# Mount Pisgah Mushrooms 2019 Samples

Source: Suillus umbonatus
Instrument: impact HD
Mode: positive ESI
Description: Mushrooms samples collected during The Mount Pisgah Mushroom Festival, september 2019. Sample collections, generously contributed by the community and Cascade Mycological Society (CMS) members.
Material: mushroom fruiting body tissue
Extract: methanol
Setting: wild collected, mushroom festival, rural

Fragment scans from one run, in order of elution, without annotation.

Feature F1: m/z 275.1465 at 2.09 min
100.084 (100), 170.038 (64), 84.014 (55), 212.111 (30), 146.094 (25), 130.025 (21), 86.066 (20), 171.043 (15), 110.045 (13), 129.078 (10), 84.049 (10), 184.113 (10), 143.096 (8), 258.120 (8), 116.043 (7), 202.066 (7), 144.058 (6), 197.111 (6), 142.038 (6), 159.068 (6), 120.055 (5), 147.098 (5), 175.098 (5), 166.102 (5), 119.023 (5), 165.000 (4), 102.027 (4), 146.036 (4)

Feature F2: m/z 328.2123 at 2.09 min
116.044 (100), 86.067 (96), 185.145 (58), 187.125 (38), 70.033 (25), 72.048 (20), 129.077 (15), 110.043 (14), 326.158 (11), 143.093 (10), 201.105 (10), 170.037 (10), 84.050 (10), 183.129 (9), 163.040 (9), 142.098 (7), 175.036 (7), 156.053 (6), 173.107 (6), 162.033 (5), 171.094 (5), 120.055 (5), 101.042 (5), 324.162 (5), 127.006 (5), 74.030 (5), 235.101 (4), 217.099 (4)

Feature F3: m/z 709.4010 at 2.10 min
709.399 (100), 131.056 (63), 479.267 (47), 361.199 (43), 609.343 (31), 249.129 (26), 379.213 (24), 461.254 (22), 149.069 (20), 213.108 (20), 691.384 (17), 622.030 (15), 362.201 (15), 86.031 (14), 114.028 (14), 610.348 (14), 226.103 (12), 692.390 (12), 203.120 (12), 395.220 (11), 243.127 (10), 344.178 (10), 261.139 (9), 331.175 (9), 244.114 (9), 480.271 (9), 443.240 (8), 343.186 (8)

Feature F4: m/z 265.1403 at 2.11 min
120.055 (100), 72.049 (50), 166.064 (19), 84.998 (16), 121.058 (10), 103.026 (9), 116.044 (6), 105.007 (3), 149.036 (3), 136.037 (3), 153.079 (2), 204.995 (2), 131.024 (2), 129.077 (2), 84.051 (2), 107.023 (2), 73.053 (2), 70.033 (2), 110.043 (2), 93.040 (2), 207.047 (2), 188.994 (1), 146.037 (1), 175.064 (1), 144.078 (1), 144.023 (1), 86.067 (1), 167.068 (1)

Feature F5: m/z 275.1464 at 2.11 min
100.084 (100), 84.014 (43), 170.038 (26), 212.109 (26), 146.094 (15), 130.024 (14), 184.114 (12), 258.117 (9), 86.067 (7), 83.055 (6), 129.076 (5), 101.087 (5), 84.051 (5), 171.045 (4), 211.126 (3), 120.058 (3), 114.028 (3), 116.043 (3), 144.057 (3), 110.044 (3), 159.067 (3), 213.114 (2), 166.100 (2), 156.050 (2), 202.065 (2), 143.093 (2), 142.026 (2), 102.026 (2)

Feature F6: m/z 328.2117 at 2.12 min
86.067 (100), 116.044 (75), 185.145 (61), 187.125 (30), 70.034 (16), 120.055 (14), 72.049 (13), 110.043 (13), 129.076 (12), 143.094 (10), 201.075 (9), 163.041 (9), 84.051 (8), 215.122 (8), 201.104 (7), 162.033 (7), 213.140 (7), 143.004 (6), 186.151 (6), 142.099 (6), 170.038 (6), 144.078 (6), 161.104 (5), 136.055 (5), 183.129 (5), 156.079 (5), 87.070 (5), 130.066 (4)

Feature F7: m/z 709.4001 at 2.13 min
709.399 (100), 131.057 (50), 479.269 (43), 361.199 (40), 609.344 (27), 249.130 (23), 461.253 (21), 379.211 (17), 691.385 (16), 149.069 (16), 213.105 (14), 480.270 (14), 203.119 (12), 343.189 (12), 86.030 (12), 114.028 (11), 443.244 (11), 362.201 (10), 610.348 (10), 244.113 (9), 591.333 (9), 231.117 (9), 226.104 (9), 395.217 (8), 692.389 (8), 243.127 (7), 228.121 (7), 462.259 (7)

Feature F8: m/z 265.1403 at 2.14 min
120.055 (100), 72.049 (45), 84.999 (20), 166.065 (17), 103.026 (8), 121.058 (7), 105.006 (6), 116.044 (4), 70.033 (3), 110.044 (3), 136.038 (2), 207.048 (2), 73.053 (2), 153.080 (2), 149.040 (2), 204.994 (2), 144.076 (1), 86.003 (1), 130.040 (1), 131.024 (1), 84.050 (1), 188.993 (1), 167.068 (1), 157.054 (1), 158.040 (1), 107.022 (1), 93.040 (1), 77.007 (1)

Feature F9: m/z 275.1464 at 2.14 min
100.084 (100), 84.014 (59), 212.110 (26), 130.025 (20), 170.038 (20), 146.094 (20), 184.113 (10), 83.055 (9), 101.088 (7), 258.120 (7), 86.066 (5), 102.027 (4), 142.027 (4), 129.076 (3), 166.101 (3), 142.039 (3), 202.067 (3), 120.054 (3), 110.043 (3), 116.044 (2), 156.043 (2), 213.112 (2), 84.053 (2), 114.029 (2), 144.057 (2), 132.055 (2), 170.071 (1), 196.124 (1)

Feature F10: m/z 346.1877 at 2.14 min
86.066 (100), 215.120 (47), 201.104 (41), 215.085 (37), 116.045 (30), 141.078 (27), 104.043 (25), 84.014 (20), 197.110 (19), 102.027 (19), 186.102 (17), 157.110 (15), 129.076 (15), 155.058 (15), 70.034 (12), 199.162 (12), 84.050 (11), 156.079 (11), 214.101 (11), 169.076 (10), 187.086 (9), 183.057 (9), 129.041 (9), 120.056 (9), 162.054 (9), 144.042 (9), 110.045 (8), 243.119 (8)

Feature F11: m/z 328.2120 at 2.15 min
86.066 (100), 116.044 (81), 185.145 (68), 70.033 (17), 187.125 (16), 72.049 (15), 162.034 (13), 110.044 (11), 120.055 (9), 229.138 (8), 215.121 (7), 163.040 (7), 84.051 (7), 129.077 (7), 143.095 (6), 87.070 (6), 156.053 (6), 213.140 (5), 201.102 (4), 142.099 (4), 201.075 (4), 84.014 (4), 117.045 (4), 130.040 (4), 101.045 (3), 324.161 (3), 115.060 (3), 130.060 (3)

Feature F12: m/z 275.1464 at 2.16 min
100.084 (100), 84.014 (56), 130.025 (21), 212.110 (18), 146.094 (14), 170.038 (12), 184.113 (9), 83.055 (8), 101.086 (6), 258.119 (5), 86.066 (4), 102.027 (3), 166.102 (3), 85.017 (3), 142.027 (3), 114.028 (3), 213.113 (2), 84.051 (2), 120.054 (2), 131.027 (2), 143.093 (2), 202.069 (2), 156.045 (2), 165.116 (2), 129.074 (2), 211.127 (1), 110.043 (1), 171.045 (1)

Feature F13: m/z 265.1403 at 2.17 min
120.055 (100), 84.998 (44), 72.049 (34), 116.044 (13), 105.006 (12), 166.064 (11), 103.026 (7), 121.059 (7), 110.044 (5), 144.078 (4), 204.995 (4), 207.048 (4), 153.079 (4), 123.019 (3), 188.992 (3), 136.036 (3), 130.040 (3), 131.023 (3), 216.988 (3), 175.067 (2), 220.114 (2), 129.078 (2), 70.034 (2), 84.050 (2), 86.066 (2), 117.047 (2), 158.039 (2), 79.022 (2)

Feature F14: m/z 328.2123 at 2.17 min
116.044 (100), 86.067 (82), 185.145 (65), 72.049 (16), 187.124 (14), 70.033 (13), 110.044 (11), 215.121 (9), 84.050 (9), 129.076 (8), 162.032 (7), 120.054 (7), 163.041 (7), 117.048 (6), 186.147 (5), 201.105 (5), 87.069 (4), 183.128 (4), 197.112 (4), 185.080 (4), 84.015 (4), 142.099 (3), 213.141 (3), 158.071 (3), 217.101 (3), 173.106 (3), 201.075 (3), 169.110 (3)

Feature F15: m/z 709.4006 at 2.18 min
709.399 (100), 131.056 (53), 361.199 (41), 479.266 (29), 609.346 (22), 461.256 (21), 249.129 (19), 86.030 (16), 691.389 (15), 213.106 (14), 379.210 (14), 149.069 (13), 343.187 (9), 114.029 (9), 480.272 (9), 226.103 (8), 610.345 (7), 443.246 (7), 243.127 (7), 231.119 (7), 244.112 (6), 203.118 (6), 591.339 (6), 462.257 (6), 692.392 (6), 331.175 (5), 362.200 (5), 261.141 (5)

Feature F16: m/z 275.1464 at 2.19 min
100.084 (100), 84.014 (54), 212.110 (24), 130.025 (19), 170.039 (16), 146.094 (15), 184.113 (11), 83.055 (8), 258.118 (7), 101.087 (6), 102.026 (3), 129.076 (3), 142.028 (3), 142.039 (3), 166.101 (3), 120.054 (2), 70.033 (2), 84.052 (2), 110.044 (2), 114.029 (2), 86.066 (2), 202.067 (2), 85.017 (2), 156.043 (2), 165.118 (2), 116.044 (1), 84.998 (1), 213.115 (1)

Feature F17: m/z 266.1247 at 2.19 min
84.999 (100), 120.055 (32), 105.006 (28), 207.047 (16), 144.078 (11), 72.048 (10), 136.037 (8), 121.058 (7), 188.993 (7), 84.051 (5), 153.081 (5), 110.044 (5), 91.025 (4), 103.028 (4), 129.076 (4), 116.045 (4), 144.023 (4), 216.988 (3), 70.033 (3), 123.019 (3), 148.019 (3), 204.994 (3), 187.042 (3), 86.066 (3), 220.115 (3), 129.053 (3), 208.053 (3), 130.039 (3)

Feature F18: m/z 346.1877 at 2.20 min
86.066 (100), 215.084 (34), 215.121 (34), 201.104 (29), 116.044 (25), 141.078 (21), 104.042 (18), 187.088 (18), 155.059 (17), 144.042 (17), 199.161 (17), 157.111 (16), 84.014 (15), 162.053 (13), 127.061 (12), 102.027 (11), 186.104 (11), 129.077 (11), 72.048 (10), 169.076 (10), 84.050 (9), 183.058 (8), 183.093 (7), 156.079 (7), 120.056 (7), 142.062 (7), 110.045 (7), 197.109 (7)

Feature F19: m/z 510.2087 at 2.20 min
145.037 (100), 177.012 (43), 130.025 (34), 199.053 (31), 99.027 (19), 274.090 (19), 213.106 (18), 256.077 (18), 195.025 (12), 278.129 (11), 181.039 (11), 177.997 (11), 306.063 (10), 153.044 (9), 127.024 (9), 230.122 (9), 310.163 (6), 146.038 (6), 288.050 (6), 129.078 (6), 381.156 (6), 116.045 (5), 231.026 (5), 131.023 (5), 267.153 (5), 86.067 (4), 84.015 (4), 155.059 (4)

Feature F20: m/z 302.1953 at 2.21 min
188.051 (100), 86.066 (86), 157.111 (71), 143.094 (39), 146.036 (36), 72.049 (31), 116.044 (30), 129.077 (20), 159.069 (18), 84.050 (16), 70.033 (15), 170.039 (13), 144.056 (13), 110.044 (13), 120.054 (7), 187.088 (7), 205.078 (6), 127.060 (6), 189.055 (6), 186.093 (6), 132.077 (6), 112.060 (6), 172.089 (6), 231.154 (5), 87.071 (5), 141.078 (5), 158.115 (4), 132.057 (4)

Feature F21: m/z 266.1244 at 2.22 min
84.998 (100), 120.055 (26), 105.006 (25), 153.080 (22), 136.036 (15), 207.046 (11), 144.078 (10), 121.058 (9), 84.050 (8), 86.067 (8), 116.043 (7), 110.044 (6), 70.034 (5), 129.076 (5), 112.062 (4), 123.019 (4), 117.046 (4), 130.040 (4), 103.026 (4), 122.045 (4), 248.115 (3), 220.116 (3), 216.987 (3), 204.122 (3), 156.054 (3), 144.020 (3), 86.004 (3), 204.995 (3)

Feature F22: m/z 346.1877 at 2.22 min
86.067 (100), 201.105 (29), 187.087 (26), 141.078 (22), 215.084 (21), 215.120 (21), 157.111 (21), 162.055 (17), 129.078 (16), 186.103 (16), 144.041 (16), 199.161 (15), 116.044 (15), 127.060 (14), 169.076 (14), 142.063 (12), 72.049 (11), 102.027 (9), 155.060 (8), 104.042 (8), 152.047 (8), 84.014 (8), 110.043 (8), 130.025 (8), 84.051 (7), 156.081 (7), 70.032 (7), 120.056 (6)

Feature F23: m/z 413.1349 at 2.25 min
136.037 (100), 162.019 (72), 281.086 (31), 163.022 (7), 137.040 (7), 120.039 (5), 213.105 (4), 116.044 (4), 129.077 (4), 282.089 (3), 86.066 (3), 201.103 (3), 173.108 (3), 119.010 (2), 110.044 (2), 186.071 (2), 313.145 (2), 70.033 (2), 169.111 (2), 158.071 (2), 143.095 (2), 295.136 (2), 157.076 (2), 84.014 (1), 171.090 (1), 169.039 (1), 197.112 (1), 185.144 (1)

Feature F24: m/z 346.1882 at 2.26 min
86.066 (100), 187.087 (36), 201.105 (35), 215.121 (30), 199.162 (30), 141.079 (25), 127.061 (21), 186.104 (20), 116.044 (18), 110.044 (18), 142.062 (17), 215.085 (17), 129.077 (17), 169.076 (14), 84.051 (13), 152.048 (12), 102.026 (12), 70.033 (12), 156.080 (11), 233.132 (11), 72.049 (10), 120.055 (9), 104.042 (7), 155.060 (7), 132.077 (7), 84.014 (7), 130.025 (7), 166.064 (7)

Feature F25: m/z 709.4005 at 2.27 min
709.400 (100), 131.057 (57), 361.199 (38), 479.266 (36), 609.345 (25), 249.129 (23), 461.255 (22), 86.030 (18), 379.209 (18), 149.068 (13), 691.388 (13), 343.186 (11), 480.269 (10), 114.028 (10), 226.102 (10), 213.105 (10), 443.244 (9), 610.347 (9), 203.120 (9), 244.114 (8), 231.118 (8), 362.201 (8), 243.130 (7), 261.141 (7), 591.332 (7), 462.260 (6), 692.392 (6), 344.176 (4)

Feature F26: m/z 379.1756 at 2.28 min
112.060 (100), 70.033 (71), 136.038 (41), 226.138 (28), 268.089 (11), 188.073 (11), 110.044 (11), 129.077 (10), 158.096 (10), 113.064 (10), 86.066 (10), 120.054 (9), 200.110 (7), 116.045 (6), 227.141 (5), 140.083 (5), 187.125 (5), 173.108 (5), 144.042 (4), 185.075 (4), 118.059 (4), 71.036 (3), 201.106 (3), 84.051 (3), 186.106 (3), 102.027 (2), 197.108 (2), 141.080 (2)

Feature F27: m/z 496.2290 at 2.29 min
145.037 (100), 177.012 (40), 130.025 (35), 199.052 (33), 99.027 (22), 256.077 (16), 274.090 (15), 177.996 (14), 181.040 (12), 264.147 (10), 195.024 (10), 213.105 (10), 153.043 (9), 201.104 (8), 127.025 (8), 306.063 (7), 146.041 (6), 110.044 (6), 288.052 (6), 129.078 (6), 231.026 (6), 367.181 (6), 116.043 (5), 86.067 (5), 120.054 (5), 131.025 (4), 84.015 (4), 136.051 (4)

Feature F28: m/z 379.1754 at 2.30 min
112.060 (100), 70.033 (88), 136.038 (35), 226.138 (24), 120.054 (12), 129.077 (12), 86.066 (11), 188.072 (10), 110.043 (10), 158.095 (9), 268.088 (8), 113.064 (6), 200.111 (6), 116.043 (6), 84.052 (5), 162.057 (5), 144.043 (5), 140.082 (5), 227.139 (5), 379.178 (5), 71.037 (4), 185.077 (4), 201.107 (4), 213.106 (4), 187.126 (4), 155.096 (4), 137.039 (4), 143.095 (4)

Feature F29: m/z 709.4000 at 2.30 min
709.400 (100), 131.057 (52), 361.199 (39), 479.267 (34), 609.344 (24), 249.129 (21), 461.256 (19), 379.211 (17), 691.388 (15), 86.030 (14), 149.069 (12), 343.187 (10), 213.105 (10), 610.348 (9), 362.202 (9), 480.269 (9), 114.028 (9), 443.244 (9), 203.120 (8), 226.102 (8), 244.113 (8), 261.141 (7), 243.130 (7), 231.117 (6), 591.334 (6), 692.393 (5), 462.260 (5), 331.175 (5)

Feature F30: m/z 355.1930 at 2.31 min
131.056 (100), 114.028 (35), 86.030 (34), 101.032 (27), 116.045 (26), 149.068 (26), 86.066 (20), 244.114 (15), 129.077 (15), 254.043 (14), 182.072 (13), 213.105 (13), 261.141 (12), 83.019 (12), 70.033 (12), 226.101 (12), 143.094 (12), 120.054 (12), 245.098 (11), 249.129 (10), 282.039 (10), 228.120 (10), 110.043 (9), 113.044 (9), 156.054 (9), 243.127 (8), 136.056 (8), 203.122 (8)

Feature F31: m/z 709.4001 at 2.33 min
709.400 (100), 131.056 (50), 361.199 (38), 479.267 (37), 609.345 (27), 461.255 (21), 249.129 (18), 379.210 (17), 691.388 (14), 86.030 (13), 149.069 (13), 213.105 (11), 114.028 (10), 610.348 (10), 480.270 (8), 226.102 (8), 244.113 (8), 362.202 (8), 343.187 (7), 443.244 (7), 203.121 (7), 591.333 (6), 243.129 (6), 261.141 (6), 462.258 (6), 231.118 (6), 692.391 (5), 344.175 (5)

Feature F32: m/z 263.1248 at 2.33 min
120.055 (100), 116.044 (28), 103.027 (12), 121.059 (8), 70.033 (7), 110.044 (6), 164.053 (5), 147.024 (5), 158.038 (4), 104.028 (4), 86.066 (3), 130.040 (3), 84.050 (3), 157.054 (3), 129.078 (3), 91.025 (3), 175.064 (3), 263.124 (2), 168.057 (2), 136.051 (2), 170.039 (2), 93.041 (2), 185.080 (1), 72.049 (1), 122.045 (1), 127.006 (1), 169.070 (1), 202.064 (1)

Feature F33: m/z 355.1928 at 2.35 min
131.056 (100), 86.030 (35), 114.028 (29), 149.068 (26), 101.032 (22), 116.044 (14), 213.105 (11), 244.115 (11), 226.102 (11), 228.117 (10), 249.129 (10), 261.141 (9), 83.019 (9), 243.128 (9), 343.186 (9), 113.044 (8), 86.067 (7), 253.122 (6), 132.059 (6), 157.038 (6), 231.118 (6), 70.033 (6), 129.077 (6), 185.108 (5), 203.120 (5), 110.044 (5), 279.153 (4), 132.041 (4)

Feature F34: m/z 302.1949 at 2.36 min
143.094 (100), 188.051 (91), 72.049 (58), 86.066 (36), 146.036 (35), 129.077 (16), 110.043 (12), 130.061 (12), 84.050 (11), 70.033 (10), 186.093 (10), 159.071 (9), 144.056 (9), 120.054 (9), 157.112 (8), 132.077 (8), 171.092 (8), 170.039 (8), 131.056 (8), 128.046 (7), 116.044 (7), 205.079 (7), 130.042 (7), 112.060 (5), 146.094 (5), 189.054 (5), 86.029 (5), 118.060 (5)

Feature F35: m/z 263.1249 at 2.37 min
120.055 (100), 116.044 (28), 103.026 (12), 121.058 (10), 70.033 (7), 84.051 (5), 110.044 (5), 93.042 (4), 129.077 (4), 130.039 (3), 86.066 (3), 158.037 (3), 127.006 (2), 147.028 (2), 157.058 (2), 175.066 (2), 72.048 (2), 118.038 (2), 104.028 (2), 156.057 (2), 84.014 (2), 164.052 (1), 168.059 (1), 146.036 (1), 122.044 (1), 245.117 (1), 186.084 (1), 117.045 (1)

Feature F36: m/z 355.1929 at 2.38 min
131.057 (100), 86.030 (38), 114.028 (32), 149.069 (24), 101.032 (23), 116.044 (12), 226.102 (11), 243.129 (10), 244.114 (10), 213.105 (10), 253.122 (8), 83.019 (8), 261.141 (7), 249.128 (7), 343.187 (7), 113.044 (6), 228.117 (6), 86.067 (6), 132.058 (6), 70.032 (6), 129.078 (5), 132.041 (5), 231.118 (5), 157.038 (5), 185.108 (4), 203.120 (4), 186.092 (4), 120.055 (4)

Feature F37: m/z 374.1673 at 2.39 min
185.145 (100), 162.054 (93), 86.066 (84), 144.042 (44), 226.138 (41), 116.044 (35), 129.077 (32), 261.129 (22), 213.142 (20), 358.199 (18), 72.049 (16), 120.055 (15), 110.044 (14), 136.051 (14), 201.106 (12), 70.033 (11), 147.053 (11), 102.027 (11), 199.161 (11), 173.108 (10), 200.110 (9), 84.050 (9), 323.186 (7), 259.116 (7), 84.015 (7), 170.037 (7), 163.057 (7), 215.120 (7)

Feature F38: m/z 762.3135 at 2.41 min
514.169 (100), 762.313 (42), 515.172 (25), 486.174 (19), 532.180 (9), 512.173 (7), 744.302 (6), 487.175 (5), 516.173 (5), 662.260 (4), 414.113 (4), 760.317 (3), 496.158 (3), 745.303 (3), 497.147 (3), 286.059 (2), 533.182 (2), 241.047 (2), 397.087 (2), 513.177 (2), 484.178 (2), 297.031 (2), 386.118 (2), 396.102 (1), 599.223 (1), 468.164 (1), 240.039 (1), 252.028 (1)

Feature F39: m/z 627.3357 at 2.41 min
314.159 (100), 199.089 (99), 314.123 (60), 171.092 (43), 116.044 (31), 213.069 (28), 171.128 (28), 512.268 (27), 429.192 (25), 227.086 (23), 217.101 (22), 296.148 (21), 315.162 (20), 627.333 (18), 296.112 (17), 199.124 (16), 185.072 (14), 315.127 (13), 200.093 (11), 286.128 (11), 72.049 (8), 411.180 (7), 624.034 (7), 70.033 (7), 411.213 (7), 513.271 (7), 129.077 (7), 340.141 (7)

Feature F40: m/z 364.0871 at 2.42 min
261.018 (100), 262.021 (14), 320.095 (13), 120.055 (7), 286.999 (5), 277.014 (5), 263.016 (5), 305.011 (4), 86.066 (3), 168.975 (3), 136.999 (3), 110.044 (2), 129.078 (2), 116.044 (2), 321.100 (2), 205.024 (1), 70.032 (1), 156.055 (1), 84.050 (1), 259.001 (1), 136.051 (1), 249.017 (1), 364.088 (1), 212.159 (1)

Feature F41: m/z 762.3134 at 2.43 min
514.169 (100), 762.312 (36), 515.172 (26), 486.174 (25), 532.180 (10), 512.174 (6), 487.178 (6), 744.300 (5), 516.174 (5), 414.114 (4), 662.255 (4), 496.157 (4), 745.302 (3), 497.146 (3), 386.116 (3), 297.029 (3), 760.315 (3), 286.058 (3), 239.032 (2), 241.047 (2), 397.089 (2), 252.029 (2), 533.184 (2), 240.040 (2), 760.418 (2), 187.088 (2), 513.179 (2), 338.104 (2)

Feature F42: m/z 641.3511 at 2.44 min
213.106 (100), 214.108 (13), 199.125 (12), 171.128 (9), 282.168 (9), 116.044 (8), 300.181 (6), 411.216 (5), 129.077 (4), 231.081 (4), 429.226 (4), 201.104 (3), 328.138 (3), 209.073 (3), 213.070 (2), 70.033 (2), 330.156 (2), 213.141 (2), 227.087 (2), 215.119 (2), 197.111 (2), 72.049 (2), 171.091 (2), 185.145 (2), 199.089 (2), 284.148 (2), 312.147 (2), 401.198 (2)

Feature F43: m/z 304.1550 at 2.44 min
188.051 (100), 146.037 (30), 159.069 (12), 146.094 (12), 86.067 (11), 72.049 (11), 205.079 (10), 189.054 (9), 144.057 (7), 132.056 (5), 131.056 (5), 170.039 (4), 110.043 (4), 147.039 (4), 118.038 (3), 120.055 (3), 130.040 (3), 173.108 (2), 113.044 (2), 143.094 (2), 127.061 (2), 142.041 (2), 84.051 (2), 132.078 (2), 129.077 (2), 70.033 (1), 169.054 (1), 143.048 (1)

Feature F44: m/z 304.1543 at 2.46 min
188.051 (100), 146.037 (40), 159.069 (12), 72.049 (12), 205.079 (10), 189.055 (9), 144.057 (9), 146.094 (8), 86.066 (7), 132.056 (6), 170.039 (6), 118.039 (4), 130.040 (4), 147.040 (4), 131.056 (3), 129.077 (2), 110.044 (2), 120.055 (2), 142.041 (2), 132.076 (2), 173.108 (1), 127.062 (1), 113.044 (1), 143.094 (1), 143.048 (1), 145.061 (1), 70.032 (1), 160.071 (1)

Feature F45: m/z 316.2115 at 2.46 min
86.066 (100), 185.145 (36), 72.049 (25), 201.104 (18), 110.044 (17), 70.033 (15), 129.077 (13), 120.054 (12), 132.077 (11), 173.107 (10), 159.090 (10), 151.040 (9), 84.051 (9), 162.033 (8), 203.121 (7), 116.044 (7), 112.059 (6), 87.070 (6), 104.042 (5), 219.116 (5), 277.127 (5), 118.060 (5), 84.014 (4), 183.093 (4), 144.079 (4), 294.155 (4), 213.141 (4), 136.050 (4)

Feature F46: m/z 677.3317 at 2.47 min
592.276 (100), 310.165 (79), 592.776 (78), 284.111 (62), 213.069 (61), 171.092 (34), 675.331 (32), 677.338 (31), 213.141 (28), 674.362 (28), 129.077 (27), 185.072 (27), 415.208 (27), 213.104 (27), 516.264 (27), 143.095 (22), 185.145 (21), 226.141 (20), 86.067 (18), 201.104 (17), 593.280 (15), 451.215 (13), 486.232 (13), 116.044 (12), 311.165 (12), 657.317 (12), 242.133 (12), 355.153 (12)

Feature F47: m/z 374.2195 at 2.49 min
86.066 (100), 162.054 (88), 185.145 (73), 144.042 (62), 129.077 (38), 120.054 (24), 116.044 (23), 72.049 (22), 200.109 (18), 259.114 (18), 159.070 (16), 84.051 (16), 102.027 (16), 84.015 (14), 70.034 (14), 110.044 (14), 269.117 (12), 147.053 (11), 261.131 (11), 87.070 (10), 275.147 (9), 186.148 (8), 213.141 (8), 199.162 (7), 163.056 (7), 146.095 (7), 158.095 (6), 143.094 (6)

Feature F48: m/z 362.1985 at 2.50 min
120.055 (100), 86.067 (60), 219.132 (57), 116.044 (55), 146.094 (38), 243.119 (33), 201.105 (30), 189.067 (30), 229.102 (25), 158.095 (24), 197.110 (24), 72.049 (23), 215.122 (23), 296.185 (23), 217.119 (22), 144.042 (21), 221.111 (19), 185.073 (18), 185.145 (18), 213.105 (17), 342.191 (16), 129.077 (16), 173.106 (15), 70.033 (15), 126.030 (15), 102.027 (15), 183.093 (14), 131.057 (14)

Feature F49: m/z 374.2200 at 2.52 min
243.071 (100), 162.054 (100), 86.067 (98), 144.042 (68), 185.144 (62), 129.077 (56), 72.049 (30), 259.115 (29), 200.109 (26), 120.055 (23), 116.044 (22), 84.051 (21), 70.033 (20), 84.014 (19), 110.044 (19), 127.007 (17), 172.066 (17), 159.069 (15), 199.162 (13), 244.075 (12), 102.028 (11), 269.116 (11), 275.146 (11), 185.078 (10), 216.058 (9), 146.094 (9), 143.094 (9), 198.094 (9)

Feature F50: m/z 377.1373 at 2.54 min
243.072 (100), 377.137 (31), 172.066 (15), 244.075 (13), 216.060 (8), 120.055 (8), 200.062 (6), 198.047 (6), 86.067 (5), 359.126 (5), 129.077 (3), 110.044 (2), 173.069 (2), 116.044 (2), 200.109 (2), 159.070 (2), 84.051 (2), 245.078 (2), 140.047 (1), 70.033 (1), 217.063 (1), 144.042 (1), 146.095 (1), 190.077 (1), 199.050 (1), 72.048 (1), 175.066 (1), 141.079 (1)

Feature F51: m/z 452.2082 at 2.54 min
320.161 (100), 276.132 (51), 136.038 (22), 321.163 (20), 452.209 (13), 277.135 (8), 258.120 (4), 302.150 (3), 120.055 (3), 129.077 (3), 322.166 (2), 123.055 (2), 145.038 (2), 116.044 (2), 86.066 (2), 137.040 (2), 70.033 (2), 110.044 (2), 130.025 (1), 213.105 (1), 199.053 (1), 84.050 (1), 259.124 (1), 177.012 (1)
